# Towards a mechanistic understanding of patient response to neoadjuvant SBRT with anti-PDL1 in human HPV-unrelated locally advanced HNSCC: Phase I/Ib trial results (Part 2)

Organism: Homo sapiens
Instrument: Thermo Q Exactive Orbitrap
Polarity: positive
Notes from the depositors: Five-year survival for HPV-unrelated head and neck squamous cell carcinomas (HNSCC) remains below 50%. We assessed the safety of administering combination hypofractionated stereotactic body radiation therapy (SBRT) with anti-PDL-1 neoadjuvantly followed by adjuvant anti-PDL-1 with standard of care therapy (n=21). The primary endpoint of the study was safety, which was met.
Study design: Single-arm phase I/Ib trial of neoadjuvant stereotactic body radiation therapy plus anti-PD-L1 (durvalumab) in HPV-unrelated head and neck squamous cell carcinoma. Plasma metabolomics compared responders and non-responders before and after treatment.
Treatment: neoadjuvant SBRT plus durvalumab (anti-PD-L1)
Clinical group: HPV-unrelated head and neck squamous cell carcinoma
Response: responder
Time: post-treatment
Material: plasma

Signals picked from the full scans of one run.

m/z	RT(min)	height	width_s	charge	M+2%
281.164	3.20	1.3e4	45	-	-
600.280	3.20	9.0e3	8	-	-
128.107	3.20	4.6e3	11	-	-
610.309	3.20	2.9e3	5	-	-
120.102	3.20	2.5e3	14	-	-
495.404	3.20	1.9e3	2	-	-
288.633	3.20	1.9e3	5	-	-
746.568	3.20	1.9e3	4	-	-
526.348	3.20	1.9e3	7	-	-
733.557	3.20	1.8e3	4	-	-
797.528	3.20	1.7e3	3	-	-
558.295	3.21	7.7e3	4	-	-
310.310	3.21	5.7e3	5	-	-
779.539	3.21	2.4e3	5	-	-
516.306	3.21	2.2e3	10	-	-
226.035	3.21	2.0e3	19	-	-
104.107	3.22	7.9e3	3	-	-
125.107	3.22	2.3e3	35	-	-
482.323	3.22	1.9e3	6	-	-
98.961	3.22	1.9e3	4	-	-
91.006	3.23	2.1e3	8	-	-
766.570	3.23	1.7e3	4	-	-
84.057	3.24	8.0e3	3	-	-
137.025	3.24	1.6e3	4	-	-
158.986	3.24	1.6e3	4	-	-
213.983	3.25	4.7e3	17	-	-
104.959	3.25	4.2e3	13	-	-
794.060	3.25	2.5e3	4	-	-
179.064	3.25	2.3e3	3	-	-
109.022	3.25	1.9e3	13	-	-
790.622	3.25	1.7e3	27	-	-
98.512	3.25	1.6e3	6	-	-
196.017	3.25	1.3e3	8	-	-
830.566	3.26	8.7e3	5	-	-
702.561	3.26	7.9e3	4	-	-
838.509	3.26	7.3e3	5	1	-
236.998	3.26	6.9e3	8	-	-
795.607	3.26	5.0e3	7	1	-
172.956	3.26	3.9e3	17	-	-
866.538	3.26	3.8e3	13	1	-
